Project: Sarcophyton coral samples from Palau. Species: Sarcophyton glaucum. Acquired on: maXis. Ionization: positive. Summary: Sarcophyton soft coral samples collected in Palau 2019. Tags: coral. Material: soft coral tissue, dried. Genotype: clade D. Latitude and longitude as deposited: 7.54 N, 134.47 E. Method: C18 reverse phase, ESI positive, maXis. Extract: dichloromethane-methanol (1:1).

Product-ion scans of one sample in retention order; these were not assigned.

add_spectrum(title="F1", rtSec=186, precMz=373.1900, peaks={91.0212: 1, 105.0399: 1, 107.0548: 1, 131.0578: 1, 145.0759: 1, 157.0780: 1, 159.0924: 1, 163.0503: 1, 173.0721: 1, 187.0530: 1, 188.0250: 1, 243.1178: 1, 259.1142: 2, 327.1809: 1, 339.1442: 1, 343.1775: 1, 353.1646: 1, 355.1781: 32, 356.1819: 4, 357.1898: 2, 371.1735: 18, 373.1898: 100})

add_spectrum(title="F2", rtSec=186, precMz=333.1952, peaks={105.0393: 98, 107.0547: 62, 109.0348: 74, 119.0570: 84, 131.0589: 81, 133.0745: 100, 135.0538: 94, 143.0592: 65, 145.0761: 83, 147.0553: 69, 149.0714: 78, 157.0762: 78, 159.0564: 58, 159.0933: 71, 161.0722: 78, 169.0780: 65, 171.0936: 66, 173.0737: 65, 175.0889: 83, 177.0688: 55, 183.0951: 52, 187.0907: 57})

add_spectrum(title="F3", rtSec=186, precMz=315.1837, peaks={93.0377: 62, 105.0394: 100, 107.0555: 60, 119.0573: 79, 131.0580: 77, 133.0745: 87, 135.0539: 67, 143.0596: 86, 145.0761: 91, 147.0549: 56, 147.0916: 56, 149.0704: 57, 155.0609: 54, 157.0766: 84, 159.0562: 47, 159.0929: 75, 161.0732: 68, 163.0515: 56, 169.0778: 53, 171.0945: 54, 175.0902: 48, 177.0695: 51})

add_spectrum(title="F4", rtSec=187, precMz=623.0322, peaks={289.9309: 4, 331.9420: 8, 351.9487: 6, 393.9625: 15, 413.9703: 10, 415.9655: 10, 455.9819: 15, 457.9766: 4, 475.9885: 16, 477.9849: 28, 540.0035: 79, 541.0066: 8, 558.0143: 26, 623.0312: 100})

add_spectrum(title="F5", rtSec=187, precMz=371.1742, peaks={105.0387: 6, 119.0570: 8, 134.0074: 19, 161.0340: 6, 163.0509: 5, 187.0522: 17, 188.0243: 8, 201.0688: 31, 243.1192: 52, 257.1011: 7, 271.1158: 21, 299.1144: 12, 325.1301: 6, 325.1651: 5, 339.1466: 54, 340.1499: 11, 353.1641: 8, 354.1700: 11, 355.1779: 87, 356.1815: 9, 369.1586: 11, 371.1743: 100})

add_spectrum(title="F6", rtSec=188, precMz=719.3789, peaks={187.0517: 2, 201.0693: 3, 243.1192: 9, 271.1159: 3, 339.1464: 5, 340.1533: 3, 353.1634: 3, 354.1702: 5, 355.1779: 4, 369.1593: 7, 371.1743: 100, 372.1780: 23, 373.1893: 26, 374.1924: 5, 375.2045: 2, 387.1700: 3, 389.1862: 15, 390.1895: 4})

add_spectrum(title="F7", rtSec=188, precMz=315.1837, peaks={93.0381: 53, 105.0391: 100, 107.0553: 71, 119.0568: 88, 131.0581: 98, 133.0742: 84, 135.0531: 69, 143.0601: 81, 145.0761: 89, 147.0552: 57, 157.0768: 94, 159.0936: 96, 161.0724: 65, 163.0514: 62, 169.0780: 68, 171.0943: 95, 173.0728: 60, 175.0893: 72, 181.0795: 52, 183.0958: 58, 195.0969: 58, 197.1123: 84})

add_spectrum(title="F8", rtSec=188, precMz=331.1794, peaks={93.0377: 51, 105.0392: 87, 107.0554: 50, 119.0571: 71, 131.0586: 81, 133.0742: 89, 135.0546: 59, 143.0596: 87, 145.0754: 79, 147.0546: 68, 149.0713: 50, 155.0618: 56, 157.0769: 79, 159.0568: 60, 159.0933: 61, 161.0729: 64, 169.0779: 100, 171.0942: 63, 173.0735: 67, 183.0954: 67, 187.0911: 66, 197.1123: 47})

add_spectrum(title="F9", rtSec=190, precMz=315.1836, peaks={105.0397: 80, 107.0561: 60, 119.0569: 89, 131.0584: 71, 133.0746: 93, 135.0542: 61, 143.0600: 78, 145.0753: 100, 147.0548: 50, 147.0917: 48, 157.0773: 67, 159.0565: 48, 159.0926: 66, 161.0723: 72, 163.0520: 62, 169.0781: 66, 171.0935: 59, 175.0901: 75, 177.0692: 45, 183.0960: 48, 197.1126: 48, 209.1137: 44})

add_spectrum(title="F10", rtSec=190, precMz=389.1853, peaks={105.0390: 7, 107.0543: 5, 119.0573: 6, 131.0588: 5, 145.0772: 6, 159.0571: 5, 159.0935: 7, 161.0716: 5, 163.0507: 6, 175.0870: 5, 185.0751: 5, 315.1445: 5, 329.1623: 5, 343.1765: 11, 357.1932: 33, 358.1975: 6, 369.1585: 6, 371.1748: 16, 373.1889: 9, 387.1727: 23, 387.2036: 33, 389.1862: 100})

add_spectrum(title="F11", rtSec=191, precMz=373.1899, peaks={91.0218: 1, 93.0370: 1, 107.0558: 1, 119.0563: 1, 133.0749: 1, 145.0758: 2, 157.0779: 1, 159.0919: 1, 161.0733: 2, 163.0524: 1, 175.0898: 1, 177.0681: 1, 201.0699: 1, 243.1188: 1, 339.1463: 2, 343.1770: 2, 353.1633: 2, 355.1788: 23, 356.1816: 4, 357.1899: 1, 371.1741: 39, 373.1895: 100})

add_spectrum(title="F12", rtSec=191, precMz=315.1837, peaks={93.0374: 54, 105.0394: 92, 107.0554: 57, 119.0568: 90, 121.0726: 49, 131.0582: 74, 133.0750: 78, 135.0539: 89, 143.0596: 71, 145.0763: 100, 147.0550: 52, 147.0916: 63, 149.0719: 62, 157.0776: 92, 159.0933: 76, 161.0721: 73, 163.0524: 53, 169.0778: 58, 171.0942: 79, 175.0890: 75, 177.0689: 49, 183.0950: 59})

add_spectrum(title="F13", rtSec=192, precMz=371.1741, peaks={105.0390: 2, 131.0584: 2, 133.0749: 1, 145.0760: 2, 157.0767: 2, 161.0691: 2, 163.0516: 1, 171.0940: 1, 183.0953: 1, 185.1124: 1, 188.0250: 2, 201.0727: 2, 243.1220: 1, 257.0985: 1, 339.1446: 3, 341.1604: 4, 353.1620: 2, 355.1780: 29, 356.1814: 3, 369.1579: 5, 369.2013: 1, 371.1742: 100})

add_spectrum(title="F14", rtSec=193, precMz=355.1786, peaks={105.0399: 7, 107.0549: 3, 109.0709: 4, 119.0570: 5, 123.0514: 4, 131.0594: 4, 133.0738: 5, 135.0536: 4, 143.0576: 3, 144.0667: 3, 145.0748: 6, 147.0919: 4, 155.0593: 3, 157.0782: 4, 159.0909: 6, 163.0858: 3, 165.0016: 4, 169.0780: 3, 209.1154: 3, 353.1647: 4, 353.1965: 4, 355.1782: 100})

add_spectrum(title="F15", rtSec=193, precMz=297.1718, peaks={105.0390: 93, 119.0569: 51, 131.0586: 48, 133.0744: 44, 143.0600: 100, 145.0754: 52, 157.0767: 90, 159.0921: 73, 167.0623: 42, 169.0786: 74, 171.0942: 86, 173.0731: 43, 181.0801: 58, 183.0943: 67, 185.1112: 62, 195.0946: 57, 197.1118: 42, 199.0923: 54, 209.1133: 61, 227.1279: 42, 279.1613: 66, 297.1700: 79})

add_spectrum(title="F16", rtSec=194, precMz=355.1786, peaks={91.0215: 7, 93.0372: 7, 105.0396: 8, 107.0546: 5, 119.0572: 12, 121.0738: 6, 123.0528: 6, 131.0579: 4, 133.0740: 9, 143.0594: 5, 145.0751: 8, 147.0925: 7, 151.0851: 4, 157.0768: 11, 159.0943: 8, 171.0913: 4, 173.1065: 4, 191.1221: 4, 195.0977: 4, 199.1261: 4, 341.1996: 4, 355.1772: 100})

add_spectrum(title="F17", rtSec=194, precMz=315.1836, peaks={93.0376: 52, 105.0393: 74, 107.0553: 54, 119.0569: 99, 131.0584: 79, 133.0747: 79, 135.0536: 55, 143.0598: 76, 145.0756: 100, 147.0549: 53, 147.0920: 57, 157.0768: 84, 159.0566: 62, 159.0928: 84, 161.0724: 64, 169.0781: 62, 171.0940: 87, 175.0892: 65, 183.0953: 62, 185.1113: 56, 197.1126: 67, 297.1717: 61})

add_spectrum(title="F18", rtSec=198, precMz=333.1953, peaks={93.0380: 59, 95.0537: 46, 105.0397: 76, 107.0551: 68, 119.0567: 92, 131.0583: 75, 133.0744: 100, 135.0543: 59, 143.0596: 71, 145.0757: 86, 147.0549: 63, 147.0916: 63, 149.0714: 47, 157.0768: 87, 159.0929: 69, 161.0722: 63, 169.0782: 49, 171.0940: 67, 173.0733: 49, 173.1098: 51, 183.0933: 56, 185.1108: 51})

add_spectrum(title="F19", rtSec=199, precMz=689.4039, peaks={355.1788: 92, 356.1824: 20, 357.1944: 100, 358.1978: 21, 359.2031: 3})

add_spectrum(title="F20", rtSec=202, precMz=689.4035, peaks={355.1787: 22, 356.1819: 6, 357.1942: 100, 358.1976: 21, 359.2049: 4})

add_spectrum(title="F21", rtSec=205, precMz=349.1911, peaks={93.0378: 55, 105.0391: 81, 107.0551: 53, 117.0411: 51, 119.0567: 81, 131.0585: 100, 133.0745: 79, 143.0599: 98, 145.0759: 80, 155.0613: 49, 157.0775: 77, 159.0573: 53, 159.0927: 67, 161.0726: 47, 163.0517: 65, 169.0783: 68, 171.0945: 64, 175.0895: 46, 183.0949: 59, 195.0957: 62, 199.0914: 49, 209.1133: 55})

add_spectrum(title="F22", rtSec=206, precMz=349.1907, peaks={91.0215: 48, 93.0374: 78, 105.0394: 89, 107.0558: 67, 119.0566: 93, 131.0589: 85, 133.0744: 100, 135.0532: 57, 143.0594: 77, 145.0759: 75, 147.0545: 72, 147.0909: 51, 149.0713: 50, 157.0770: 78, 159.0924: 72, 161.0719: 57, 163.0515: 68, 169.0785: 71, 171.0946: 76, 175.0902: 57, 183.0945: 51, 195.0965: 55})

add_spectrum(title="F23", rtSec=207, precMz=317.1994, peaks={93.0375: 47, 105.0396: 100, 107.0555: 77, 109.0349: 51, 119.0568: 99, 121.0725: 47, 131.0586: 93, 133.0741: 99, 135.0540: 50, 143.0598: 72, 145.0757: 97, 147.0916: 50, 149.0712: 56, 157.0768: 85, 159.0934: 83, 161.0726: 93, 163.0520: 51, 169.0782: 52, 171.0942: 75, 173.1102: 52, 175.0898: 50, 183.0952: 59})

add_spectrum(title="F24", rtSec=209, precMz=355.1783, peaks={93.0374: 1, 105.0395: 1, 107.0553: 1, 119.0564: 1, 121.0731: 1, 131.0592: 1, 133.0750: 1, 135.0526: 1, 143.0585: 1, 145.0753: 1, 151.0875: 1, 161.0732: 1, 163.0514: 1, 171.0943: 1, 173.1109: 1, 175.0893: 1, 177.0681: 1, 327.1439: 1, 337.1658: 1, 355.1783: 100})

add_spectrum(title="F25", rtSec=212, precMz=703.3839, peaks={187.0523: 2, 353.1650: 3, 355.1786: 100, 356.1822: 21, 357.1938: 30, 358.1973: 5, 369.1593: 4, 371.1745: 16, 372.1765: 3, 373.1895: 23, 374.1940: 4, 375.2059: 3})

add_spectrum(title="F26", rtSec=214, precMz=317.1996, peaks={93.0377: 66, 105.0394: 90, 107.0552: 80, 119.0567: 90, 121.0730: 54, 131.0587: 93, 133.0741: 88, 135.0536: 73, 143.0595: 75, 145.0755: 93, 147.0551: 59, 147.0919: 52, 149.0713: 57, 157.0770: 94, 159.0927: 68, 161.0722: 79, 163.0522: 71, 169.0777: 48, 171.0939: 73, 175.0891: 100, 177.0696: 55, 183.0953: 49})

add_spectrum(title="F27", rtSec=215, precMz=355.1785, peaks={93.0374: 2, 95.0182: 2, 105.0391: 2, 107.0549: 2, 119.0582: 2, 121.0730: 2, 129.0421: 2, 131.0586: 3, 133.0737: 4, 135.0525: 2, 145.0773: 2, 149.0707: 2, 157.0767: 3, 159.0560: 2, 159.0937: 2, 163.0503: 2, 171.0936: 2, 173.0733: 2, 329.1612: 3, 339.1817: 4, 353.1643: 2, 355.1784: 100})

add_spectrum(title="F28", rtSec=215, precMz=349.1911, peaks={105.0396: 85, 107.0551: 58, 119.0569: 90, 131.0582: 71, 133.0747: 70, 135.0538: 92, 143.0598: 69, 145.0759: 100, 147.0550: 96, 149.0711: 69, 157.0770: 95, 159.0934: 61, 161.0720: 87, 165.0675: 69, 169.0785: 62, 171.0942: 82, 173.0734: 84, 175.0897: 89, 177.0690: 88, 183.0950: 67, 187.0910: 72, 199.0918: 67})

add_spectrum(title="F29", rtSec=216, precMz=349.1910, peaks={105.0394: 63, 119.0571: 79, 131.0583: 64, 133.0745: 49, 135.0537: 85, 143.0599: 61, 145.0759: 87, 147.0551: 100, 149.0709: 54, 157.0768: 69, 159.0564: 46, 159.0929: 60, 161.0725: 56, 165.0675: 52, 169.0783: 50, 171.0942: 62, 173.0736: 73, 175.0894: 70, 177.0691: 70, 183.0957: 49, 187.0907: 68, 201.1074: 51})

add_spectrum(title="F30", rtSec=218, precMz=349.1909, peaks={105.0398: 58, 107.0554: 63, 109.0356: 51, 119.0572: 97, 131.0588: 68, 133.0747: 76, 135.0538: 94, 143.0596: 76, 145.0758: 86, 147.0546: 67, 149.0713: 81, 157.0769: 75, 159.0926: 68, 161.0728: 65, 171.0941: 62, 173.0733: 65, 173.1101: 51, 175.0891: 60, 177.0693: 100, 183.0950: 55, 187.0907: 59, 201.1080: 57})

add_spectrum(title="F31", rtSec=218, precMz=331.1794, peaks={93.0375: 56, 105.0392: 74, 107.0555: 63, 109.0345: 62, 119.0564: 91, 131.0585: 79, 133.0744: 78, 135.0532: 74, 143.0598: 79, 145.0755: 77, 147.0550: 74, 147.0913: 47, 149.0709: 100, 157.0771: 60, 159.0926: 70, 161.0722: 77, 169.0785: 54, 171.0936: 50, 173.0738: 64, 175.0903: 51, 177.0682: 56, 187.0907: 50})

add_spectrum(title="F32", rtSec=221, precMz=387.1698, peaks={188.0240: 100, 189.0272: 7, 197.0740: 7, 199.0532: 13, 203.1230: 26, 204.1255: 6, 227.0505: 5, 227.0873: 63, 228.0892: 5, 245.0970: 8, 255.0835: 22, 269.0999: 5, 270.1079: 13, 297.1328: 14, 313.1281: 7, 325.1302: 47, 326.1324: 6, 343.1798: 8, 355.1781: 8, 369.1560: 15, 385.1899: 19, 387.1705: 26})

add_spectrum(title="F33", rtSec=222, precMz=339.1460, peaks={81.0346: 10, 91.0222: 11, 93.0372: 16, 95.0529: 10, 97.0323: 13, 99.0129: 18, 105.0395: 23, 107.0554: 19, 109.0703: 9, 119.0575: 17, 121.0719: 16, 125.0322: 11, 131.0577: 16, 133.0752: 29, 135.0542: 10, 145.0769: 19, 146.0810: 9, 157.0776: 13, 159.0898: 12, 161.0723: 11, 185.1138: 9, 339.1446: 100})

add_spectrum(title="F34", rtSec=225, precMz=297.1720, peaks={105.0393: 45, 119.0569: 35, 131.0591: 44, 143.0595: 51, 145.0749: 43, 157.0773: 64, 169.0772: 43, 171.0943: 46, 177.0694: 45, 181.0789: 52, 183.0956: 42, 195.0969: 58, 199.0920: 33, 209.0768: 35, 209.1132: 60, 211.1297: 32, 223.1299: 74, 239.1271: 78, 251.1273: 100, 251.1635: 61, 279.1621: 48, 297.1716: 72})

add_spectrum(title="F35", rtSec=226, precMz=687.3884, peaks={177.0695: 5, 311.1516: 5, 325.1306: 29, 326.1342: 5, 339.1463: 15, 339.1815: 17, 340.1856: 5, 341.1636: 24, 341.1982: 34, 342.1665: 4, 342.2020: 4, 343.1780: 17, 343.2136: 37, 353.1626: 17, 354.1661: 4, 355.1783: 100, 356.1816: 22, 357.1946: 17, 359.2096: 7, 371.1731: 43, 372.1772: 8, 685.3753: 11})

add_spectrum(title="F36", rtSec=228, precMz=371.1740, peaks={188.0232: 10, 203.1241: 2, 227.0870: 3, 255.0839: 2, 311.1498: 8, 313.1292: 3, 325.1298: 100, 326.1334: 15, 339.1466: 23, 340.1508: 3, 353.1630: 4, 371.1753: 5})

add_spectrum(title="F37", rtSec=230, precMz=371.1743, peaks={177.0682: 2, 188.0240: 10, 227.0857: 3, 311.1502: 10, 313.1273: 2, 325.1300: 100, 326.1331: 16, 339.1475: 21, 340.1514: 4, 353.1624: 5, 355.1790: 4, 371.1734: 11})

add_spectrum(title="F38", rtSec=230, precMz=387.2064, peaks={124.9930: 28, 208.1495: 2, 285.1691: 94, 286.1727: 14, 327.1841: 3, 355.1763: 2, 385.1913: 10, 387.2062: 100})

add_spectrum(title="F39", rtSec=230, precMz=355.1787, peaks={105.0397: 4, 117.0409: 2, 119.0545: 2, 121.0731: 3, 133.0745: 3, 135.0541: 3, 145.0746: 4, 157.0777: 3, 159.0934: 3, 163.0524: 4, 167.0629: 2, 171.0925: 2, 175.0890: 2, 177.0677: 3, 185.1113: 2, 191.0861: 3, 202.0789: 2, 223.1289: 2, 299.1494: 2, 314.2000: 2, 353.1624: 2, 355.1783: 100})

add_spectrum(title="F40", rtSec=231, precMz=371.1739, peaks={188.0234: 9, 203.1229: 2, 227.0865: 3, 311.1500: 10, 313.1295: 3, 325.1298: 100, 326.1333: 14, 327.1374: 2, 339.1463: 18, 340.1492: 3, 353.1626: 6, 371.1742: 3})

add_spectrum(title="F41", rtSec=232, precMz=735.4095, peaks={188.0236: 6, 285.1699: 6, 311.1509: 11, 325.1302: 54, 326.1338: 11, 327.1285: 4, 339.1459: 5, 341.1043: 4, 353.1628: 27, 354.1664: 8, 355.1773: 3, 371.1742: 100, 372.1779: 23, 373.1834: 5, 385.1910: 9, 387.1490: 21, 387.2066: 56, 388.1539: 6, 388.2102: 14, 389.1841: 12, 390.2193: 3, 405.1518: 7})

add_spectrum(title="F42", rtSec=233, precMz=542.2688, peaks={93.0375: 12, 133.0749: 13, 163.0523: 17, 177.0688: 62, 179.0486: 12, 203.0630: 11, 212.0699: 13, 342.1562: 27, 342.6587: 16, 350.1543: 30, 350.6552: 17, 351.1605: 19, 353.1203: 18, 359.1541: 20, 369.1284: 38, 371.1440: 17, 387.1400: 89, 388.1433: 18, 389.1557: 24, 405.1519: 100, 406.1547: 24, 423.1629: 22})

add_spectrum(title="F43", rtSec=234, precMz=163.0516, peaks={65.0005: 7, 77.0027: 8, 79.0208: 28, 80.0286: 5, 80.9986: 5, 91.0219: 100, 92.0266: 14, 93.0338: 6, 94.0436: 8, 103.0233: 11, 105.0389: 40, 107.0546: 28, 115.0274: 21, 117.0414: 12, 119.0311: 6, 128.0359: 7, 129.0404: 6, 131.0237: 5, 133.0733: 6, 135.0529: 7, 146.0855: 6, 163.0521: 27})

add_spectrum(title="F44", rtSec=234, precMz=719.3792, peaks={188.0236: 5, 227.0864: 3, 311.1504: 12, 312.1536: 2, 325.1303: 58, 326.1339: 11, 339.1466: 6, 353.1629: 25, 354.1672: 7, 355.1750: 2, 371.1742: 100, 372.1779: 23, 373.1873: 9, 375.2422: 2})

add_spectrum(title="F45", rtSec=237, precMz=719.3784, peaks={188.0235: 4, 311.1503: 9, 325.1302: 41, 326.1339: 8, 339.1472: 5, 343.2140: 13, 353.1633: 20, 354.1681: 8, 355.1787: 62, 356.1829: 16, 357.1924: 10, 369.1595: 4, 371.1739: 100, 372.1771: 22, 373.1894: 26, 374.1935: 4, 375.2420: 4, 385.1910: 7, 387.2064: 45, 388.2104: 9, 389.1559: 9, 389.1841: 10})

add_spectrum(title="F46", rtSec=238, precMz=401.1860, peaks={121.0708: 2, 149.0721: 2, 157.0776: 3, 188.0238: 5, 227.0873: 3, 311.1497: 15, 312.1526: 2, 325.1300: 100, 326.1336: 15, 327.1356: 3, 339.1460: 23, 339.1812: 9, 340.1519: 4, 341.1968: 3, 353.1630: 4, 355.1767: 3, 369.1599: 3, 371.1727: 15, 372.1799: 3, 385.1862: 3, 399.2067: 21, 401.1856: 16})

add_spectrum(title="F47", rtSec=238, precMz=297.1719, peaks={105.0396: 100, 119.0574: 86, 131.0588: 71, 133.0748: 59, 135.0544: 45, 143.0602: 63, 145.0757: 83, 157.0767: 83, 159.0939: 69, 169.0782: 76, 171.0937: 73, 175.0893: 56, 181.0774: 55, 183.0946: 69, 185.1113: 47, 195.0965: 60, 197.1109: 89, 199.0929: 48, 209.1124: 80, 211.1282: 46, 223.1288: 54, 251.1281: 55})

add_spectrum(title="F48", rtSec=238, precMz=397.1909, peaks={105.0406: 37, 119.0567: 50, 121.0729: 37, 123.0524: 45, 133.0739: 80, 135.0555: 39, 145.0773: 52, 147.0557: 39, 147.0908: 66, 149.0698: 43, 157.0778: 45, 163.0518: 50, 173.0749: 48, 177.0681: 39, 203.1236: 34, 325.1304: 100, 337.1663: 72, 339.1830: 55, 355.1782: 96, 376.2386: 33, 377.2423: 33, 397.1909: 80})

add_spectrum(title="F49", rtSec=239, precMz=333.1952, peaks={93.0375: 54, 105.0392: 89, 107.0555: 65, 109.0349: 59, 119.0569: 100, 121.0725: 47, 131.0585: 78, 133.0743: 97, 135.0536: 68, 143.0600: 66, 145.0757: 97, 147.0551: 57, 147.0913: 64, 149.0704: 62, 157.0767: 75, 159.0930: 63, 161.0723: 78, 163.0516: 57, 169.0778: 54, 171.0941: 68, 175.0894: 51, 177.0678: 68})

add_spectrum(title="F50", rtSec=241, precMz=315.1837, peaks={93.0375: 51, 105.0396: 90, 107.0549: 80, 119.0568: 100, 131.0586: 78, 133.0744: 88, 135.0540: 56, 143.0601: 65, 145.0759: 93, 147.0557: 49, 147.0912: 63, 157.0773: 77, 159.0935: 59, 161.0731: 61, 163.0519: 99, 169.0782: 51, 171.0940: 81, 175.0901: 60, 177.0689: 55, 183.0954: 53, 185.1110: 49, 199.0919: 46})

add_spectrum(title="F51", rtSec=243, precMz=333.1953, peaks={93.0378: 48, 105.0395: 70, 107.0553: 81, 109.0345: 47, 119.0570: 100, 131.0584: 73, 133.0736: 99, 135.0537: 84, 143.0601: 53, 145.0761: 91, 147.0554: 65, 147.0903: 61, 149.0714: 83, 157.0767: 70, 159.0929: 79, 161.0718: 62, 163.0516: 62, 165.0677: 42, 169.0776: 41, 171.0942: 53, 173.0733: 41, 175.0901: 49})

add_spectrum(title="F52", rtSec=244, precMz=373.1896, peaks={105.0401: 8, 131.0588: 10, 133.0745: 6, 135.0538: 8, 145.0744: 7, 157.0767: 9, 159.0936: 9, 163.0527: 11, 171.0939: 10, 173.1096: 7, 187.0901: 8, 197.1122: 6, 209.1113: 9, 225.1114: 8, 302.1719: 9, 325.1306: 20, 327.1454: 34, 355.1797: 28, 356.1780: 9, 357.1928: 11, 371.1737: 38, 373.1906: 100})

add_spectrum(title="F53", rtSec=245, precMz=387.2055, peaks={93.0378: 1, 119.0565: 1, 124.9930: 14, 131.0584: 1, 133.0751: 1, 143.0600: 1, 157.0765: 1, 159.0909: 2, 161.0732: 1, 169.0770: 1, 199.0909: 1, 285.1696: 43, 286.1724: 6, 327.1458: 1, 327.1819: 1, 343.1439: 4, 355.1812: 4, 357.1603: 1, 357.1940: 3, 369.1927: 1, 385.1907: 4, 387.2061: 100})

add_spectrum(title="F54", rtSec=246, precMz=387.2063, peaks={105.0406: 1, 119.0583: 1, 124.9929: 14, 131.0588: 1, 145.0760: 1, 157.0755: 1, 163.0516: 1, 173.0748: 1, 175.0909: 1, 285.1693: 40, 286.1710: 5, 315.1469: 1, 327.1809: 1, 343.1439: 2, 355.1767: 3, 357.1950: 1, 385.1908: 3, 387.2059: 100})

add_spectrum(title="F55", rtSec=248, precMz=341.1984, peaks={95.0531: 17, 105.0386: 19, 107.0551: 13, 109.0355: 14, 131.0582: 21, 143.0589: 17, 145.0746: 13, 147.0923: 15, 149.0706: 51, 157.0780: 17, 159.0911: 18, 161.0711: 14, 173.1111: 18, 175.0882: 19, 175.1262: 13, 183.0959: 14, 197.1111: 13, 213.1096: 16, 215.1235: 23, 283.1927: 17, 339.1829: 63, 341.1977: 100})

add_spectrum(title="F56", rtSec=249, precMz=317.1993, peaks={93.0381: 54, 105.0396: 97, 107.0557: 69, 109.0350: 45, 119.0571: 99, 121.0731: 50, 131.0583: 75, 133.0747: 100, 135.0537: 55, 143.0595: 70, 145.0757: 92, 147.0552: 42, 147.0918: 59, 149.0710: 56, 157.0769: 82, 159.0925: 69, 161.0723: 63, 169.0783: 56, 171.0943: 52, 173.1099: 48, 175.0889: 58, 183.0956: 44})

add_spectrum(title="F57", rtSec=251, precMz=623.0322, peaks={289.9294: 4, 291.9252: 4, 331.9427: 9, 351.9506: 6, 353.9468: 4, 373.9565: 4, 393.9623: 17, 413.9686: 12, 415.9655: 10, 455.9828: 14, 457.9788: 6, 475.9887: 18, 477.9853: 33, 540.0045: 84, 541.0085: 9, 558.0149: 30, 623.0320: 100})

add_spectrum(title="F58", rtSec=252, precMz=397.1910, peaks={93.0375: 13, 105.0382: 11, 107.0550: 11, 119.0564: 13, 121.0363: 12, 121.0735: 12, 123.0528: 12, 131.0588: 11, 133.0742: 20, 143.0600: 15, 145.0746: 26, 159.0926: 17, 169.0797: 12, 175.0889: 12, 197.1117: 13, 199.0930: 14, 211.1307: 11, 337.1669: 53, 338.1674: 15, 339.1820: 59, 355.1769: 17, 397.1913: 100})

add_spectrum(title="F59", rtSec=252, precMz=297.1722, peaks={93.0382: 42, 105.0393: 100, 107.0552: 40, 119.0580: 67, 121.0739: 44, 131.0587: 68, 133.0737: 52, 143.0595: 89, 145.0757: 58, 147.0907: 53, 149.0706: 50, 155.0622: 63, 157.0774: 70, 159.0558: 47, 161.0717: 47, 169.0783: 57, 171.0943: 82, 183.0963: 53, 185.1112: 43, 197.1128: 62, 209.1143: 42, 223.1294: 42})

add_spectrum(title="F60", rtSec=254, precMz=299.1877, peaks={93.0378: 34, 95.0529: 35, 105.0395: 100, 107.0552: 62, 119.0568: 57, 121.0725: 47, 131.0584: 58, 133.0740: 53, 143.0595: 64, 145.0751: 77, 147.0926: 45, 149.0714: 71, 157.0766: 64, 159.0930: 56, 161.0725: 37, 169.0787: 40, 171.0940: 43, 173.1108: 36, 175.0896: 72, 183.0961: 42, 189.1061: 32, 197.1123: 47})

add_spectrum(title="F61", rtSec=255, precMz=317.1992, peaks={91.0222: 47, 93.0380: 56, 105.0391: 96, 107.0558: 71, 119.0569: 100, 131.0581: 91, 133.0742: 99, 135.0538: 59, 143.0597: 69, 145.0755: 85, 147.0552: 56, 147.0921: 50, 149.0715: 56, 157.0766: 80, 159.0933: 85, 161.0724: 75, 169.0785: 62, 171.0939: 60, 173.0731: 48, 173.1102: 47, 175.0894: 78, 183.0958: 60})

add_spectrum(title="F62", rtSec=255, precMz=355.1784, peaks={105.0391: 6, 107.0558: 6, 119.0566: 8, 130.9738: 6, 133.0748: 9, 145.0747: 6, 147.0538: 6, 147.0935: 5, 156.0121: 7, 161.1087: 5, 169.0777: 6, 173.0355: 10, 181.0795: 5, 241.1044: 10, 309.1354: 5, 311.1514: 8, 315.1525: 6, 323.1504: 7, 325.1660: 6, 339.1835: 7, 353.1609: 10, 355.1783: 100})

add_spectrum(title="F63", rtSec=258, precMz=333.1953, peaks={105.0394: 77, 107.0554: 67, 119.0568: 94, 131.0585: 78, 133.0744: 100, 135.0540: 51, 143.0599: 76, 145.0757: 89, 147.0551: 68, 147.0912: 56, 149.0713: 60, 157.0768: 82, 159.0930: 95, 161.0730: 62, 169.0784: 58, 171.0936: 76, 173.1107: 49, 175.0891: 46, 177.0693: 60, 183.0956: 71, 187.0906: 60, 213.1085: 50})
